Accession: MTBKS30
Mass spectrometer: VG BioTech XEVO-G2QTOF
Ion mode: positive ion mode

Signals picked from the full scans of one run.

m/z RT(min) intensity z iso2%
160.101 1.32 1.3e2 - -
68.993 1.32 1.2e2 - -
115.003 1.32 1.2e2 - -
263.017 1.34 2.3e2 - -
340.078 1.36 1.7e2 - -
287.977 1.37 1.8e2 - -
143.036 1.37 1.6e2 - -
187.937 1.39 1.5e2 - -
245.063 1.39 1.2e2 - -
277.032 1.40 3.3e2 - -
251.068 1.40 2.3e2 - -
335.078 1.40 1.5e2 - -
187.985 1.42 1.9e2 - -
235.003 1.42 1.4e2 - -
142.120 1.46 2.4e2 - -
137.060 1.46 1.8e2 - -
176.025 1.46 1.7e2 - -
148.058 1.47 3.4e2 - -
68.997 1.47 2.5e2 - -
347.978 1.47 2.4e2 - -
154.086 1.47 1.8e2 - -
242.985 1.47 1.5e2 - -
232.985 1.49 2.2e2 - -
210.062 1.49 2.1e2 - -
148.066 1.49 2.1e2 - -
436.989 1.49 1.8e2 - -
423.014 1.49 1.4e2 - -
190.107 1.49 1.4e2 - -
410.015 1.49 1.4e2 - -
212.008 1.51 2.8e2 - -
144.102 1.51 2.8e2 - -
420.971 1.51 2.5e2 - -
289.981 1.52 1.4e2 - -
172.006 1.52 1.3e2 - -
87.007 1.54 1.6e2 - -
287.988 1.54 1.6e2 - -
277.066 1.54 1.2e2 - -
344.098 1.55 1.9e2 - -
172.059 1.55 1.6e2 - -
428.038 1.58 1.7e2 - -
164.074 1.58 1.2e2 - -
153.126 1.60 2.1e2 - -
242.064 1.60 2.1e2 - -
128.952 1.60 1.9e2 - -
143.960 1.60 1.4e2 - -
160.103 1.60 1.4e2 - -
120.065 1.60 1.4e2 - -
130.964 1.60 2.5e2 - -
335.979 1.60 1.2e2 - -
172.010 1.60 1.2e2 - -
277.025 1.61 2.0e2 - -
190.074 1.61 1.4e2 - -
186.949 1.61 1.1e2 - -
190.071 1.61 2.5e2 - -
114.054 1.61 2.0e2 - -
143.953 1.61 1.2e2 - -
291.950 1.62 3.1e2 - -
188.092 1.62 2.2e2 - -
428.032 1.62 1.4e2 - -
277.033 1.62 2.8e2 - -
123.055 1.63 1.8e2 - -
190.067 1.64 1.8e2 - -
166.087 1.64 1.5e2 - -
143.032 1.64 1.3e2 - -
135.944 1.64 1.3e2 - -
142.123 1.65 2.4e2 - -
153.038 1.65 1.7e2 - -
115.040 1.66 1.2e2 - -
175.022 1.67 2.3e2 - -
332.562 1.67 1.7e2 - -
344.093 1.67 3.7e2 - -
230.993 1.67 2.6e2 - -
158.003 1.67 2.0e2 - -
381.078 1.67 1.7e2 - -
241.152 1.67 1.2e2 - -
114.056 1.68 2.3e2 - -
186.954 1.68 1.9e2 - -
143.960 1.68 1.6e2 - -
145.954 1.68 1.5e2 - -
308.088 1.68 3.4e2 - -
202.950 1.68 2.8e2 - -
113.963 1.68 2.1e2 - -
175.027 1.68 1.4e2 - -
230.990 1.69 3.2e2 - -
393.974 1.69 2.1e2 - -
189.041 1.69 1.4e2 - -
142.117 1.69 1.1e2 - -
110.005 1.69 1.1e2 - -
130.008 1.69 1.4e2 - -
158.118 1.69 1.1e2 - -
147.030 1.70 3.0e2 - -
437.979 1.70 1.2e2 - -
170.076 1.70 1.1e2 - -
128.949 1.71 3.3e2 - -
143.956 1.71 1.4e2 - -
186.112 1.74 2.7e2 - -
332.135 1.74 4.0e2 - -
172.058 1.74 3.0e2 - -
98.984 1.74 1.5e2 - -
292.020 1.74 1.2e2 - -
